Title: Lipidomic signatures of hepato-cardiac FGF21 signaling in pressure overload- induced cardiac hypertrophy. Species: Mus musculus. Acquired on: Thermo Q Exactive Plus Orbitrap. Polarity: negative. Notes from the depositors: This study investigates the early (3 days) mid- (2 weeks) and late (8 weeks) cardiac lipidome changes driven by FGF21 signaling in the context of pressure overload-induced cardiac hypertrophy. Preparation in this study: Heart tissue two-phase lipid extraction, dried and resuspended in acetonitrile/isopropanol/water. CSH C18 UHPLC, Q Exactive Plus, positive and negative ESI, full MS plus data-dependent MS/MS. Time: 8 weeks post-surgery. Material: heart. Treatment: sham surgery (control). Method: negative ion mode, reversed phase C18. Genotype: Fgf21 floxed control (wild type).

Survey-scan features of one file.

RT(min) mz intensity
14.58 209.0035 7.3e4
14.58 633.0378 6.0e4
14.58 563.0337 6.0e4
14.59 245.0040 6.3e4
14.59 445.0121 5.8e4
14.60 485.0249 6.3e4
14.60 301.0118 5.9e4
14.62 417.0174 7.6e4
14.62 691.0423 5.8e4
14.64 771.4799 2.9e5
14.64 212.9974 9.4e4
14.64 555.0296 6.3e4
14.64 255.0061 6.3e4
14.65 230.9883 7.7e4
14.65 389.0062 7.0e4
14.65 573.0573 6.3e4
14.65 276.9917 5.7e4
14.67 591.0282 5.8e4
14.68 367.0042 7.9e4
14.68 663.0494 6.1e4
14.68 629.0254 5.8e4
14.69 509.0444 7.5e4
14.70 582.5306 8.1e4
14.70 228.1350 5.8e4
14.72 214.8458 3.4e5
14.72 150.8883 2.6e5
14.72 217.8777 2.5e5
14.72 181.8562 2.4e5
14.72 184.8577 2.4e5
14.72 1056.8020 2.3e5
14.72 198.9035 2.2e5
14.72 190.8583 2.0e5
14.72 212.8452 1.9e5
14.72 209.8799 1.5e5
14.72 213.8464 1.1e5
14.72 239.8682 9.9e4
14.72 197.8513 8.2e4
14.72 567.0290 7.1e4
14.72 332.8560 6.6e4
14.73 207.8778 3.8e5
14.73 696.6523 3.7e5
14.73 794.6230 3.5e5
14.73 208.8484 3.4e5
14.73 216.8797 3.0e5
14.73 205.8771 2.8e5
14.73 204.8782 2.5e5
14.73 178.8554 2.4e5
14.73 201.8792 2.4e5
14.73 211.8463 2.0e5
14.73 171.8843 1.8e5
14.73 247.8923 1.7e5
14.73 203.8775 1.4e5
14.73 206.8784 1.4e5
14.73 161.9125 1.4e5
14.73 216.8479 1.3e5
14.73 1419.9346 1.1e5
14.73 152.8854 1.0e5
14.73 234.8197 9.9e4
14.73 410.1628 7.4e4
14.73 209.0925 6.9e4
14.73 207.1132 6.2e4
14.73 413.0060 6.2e4
14.75 1058.7816 1.0e5
14.75 425.1104 6.4e4
14.77 565.0491 6.9e4
14.79 399.0104 7.7e4
14.79 413.0261 7.4e4
14.79 481.0131 7.1e4
14.79 563.0164 6.2e4
14.79 535.0222 5.8e4
14.82 187.9409 6.2e4
14.83 242.1760 6.2e4
14.84 725.6424 3.0e5
14.84 779.5816 8.5e4
14.84 230.9880 6.2e4
14.86 557.0256 6.6e4
14.87 230.9878 6.8e4
14.87 212.9972 6.5e4
14.88 610.5617 8.1e4
14.88 635.0363 6.6e4
14.88 709.6473 6.6e4
14.88 245.0040 6.2e4
14.88 639.0295 6.0e4
14.88 717.0580 5.8e4
14.89 332.9985 6.7e4
14.89 485.0248 6.0e4
14.89 493.0497 6.0e4
14.89 605.0267 5.9e4
14.89 277.0107 5.8e4
14.90 233.9303 6.1e4
14.91 212.9973 9.1e4
14.91 389.0062 7.1e4
14.91 655.0611 6.6e4
14.91 421.0120 6.4e4
14.93 230.9878 6.2e4
14.93 703.0424 6.1e4
14.93 603.0479 6.0e4
14.93 201.8582 5.8e4
14.93 639.0482 5.7e4
14.94 762.6011 2.8e5
